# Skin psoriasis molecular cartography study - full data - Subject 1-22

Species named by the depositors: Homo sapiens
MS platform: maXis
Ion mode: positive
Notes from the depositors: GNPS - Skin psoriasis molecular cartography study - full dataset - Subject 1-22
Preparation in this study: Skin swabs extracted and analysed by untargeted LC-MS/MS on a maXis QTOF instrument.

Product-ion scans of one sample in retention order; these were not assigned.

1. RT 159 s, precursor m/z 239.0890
TOP (60-100%)	239.0865
HIGH (25-60%)	99.0481 163.0737 181.1194 203.1098 206.0356 221.0670 222.0494 223.1307 226.0576

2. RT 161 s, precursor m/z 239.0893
TOP (60-100%)	239.0909
HIGH (25-60%)	81.0689 95.0492 163.0788 169.0450 169.0837 178.0983 195.1404 200.1233 223.1303

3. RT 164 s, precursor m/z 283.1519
TOP (60-100%)	283.1500
HIGH (25-60%)	96.0519 99.0428 137.0950 165.2080 207.1012 249.8654 257.1611 267.1873 280.9828

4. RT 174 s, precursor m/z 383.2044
TOP (60-100%)	383.2033
HIGH (25-60%)	125.0581 157.0926 187.1102 219.0644 273.1570 311.1527 363.1577 365.1986 381.1678

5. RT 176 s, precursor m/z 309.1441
TOP (60-100%)	309.1438
HIGH (25-60%)	263.1086 272.1723 277.0677 307.1525
MID (5-25%)	181.0461 197.0361 214.0649 247.0515 275.1716

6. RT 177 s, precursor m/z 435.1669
TOP (60-100%)	181.0473 249.1218 417.1537
HIGH (25-60%)	107.0851 139.0361 143.1043 167.0695 182.0558 289.1183 417.0849

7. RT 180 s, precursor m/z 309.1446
TOP (60-100%)	309.1458
MID (5-25%)	208.8098 213.0423 235.0644 250.0916 264.1157 282.1202 291.1500 293.1786 307.1483

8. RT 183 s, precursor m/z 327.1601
TOP (60-100%)	137.0611 163.0763 295.1295 327.1571
HIGH (25-60%)	137.0903 151.0742 184.0742 212.9116 273.1339 294.8145

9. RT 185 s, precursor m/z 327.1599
TOP (60-100%)	137.0609 295.1420
HIGH (25-60%)	97.1049 114.0982 135.0812 163.0787 247.0827 291.0972 309.1688 327.1634

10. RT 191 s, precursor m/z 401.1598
TOP (60-100%)	211.0940 339.1257 350.2179 383.1491 384.1506 385.1533 399.2526
HIGH (25-60%)	236.9059 249.1570 272.1512

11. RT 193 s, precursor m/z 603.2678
TOP (60-100%)	415.1651
HIGH (25-60%)	245.0689 263.0804 416.1676
MID (5-25%)	209.0497 227.0594 417.1720 433.1768
LOW (0-5%)	264.0872 265.0985

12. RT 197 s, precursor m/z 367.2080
TOP (60-100%)	367.2050
HIGH (25-60%)	85.0656 207.1671 211.1027 211.1374 349.1921 360.1236 365.1519 365.1887
MID (5-25%)	173.1011
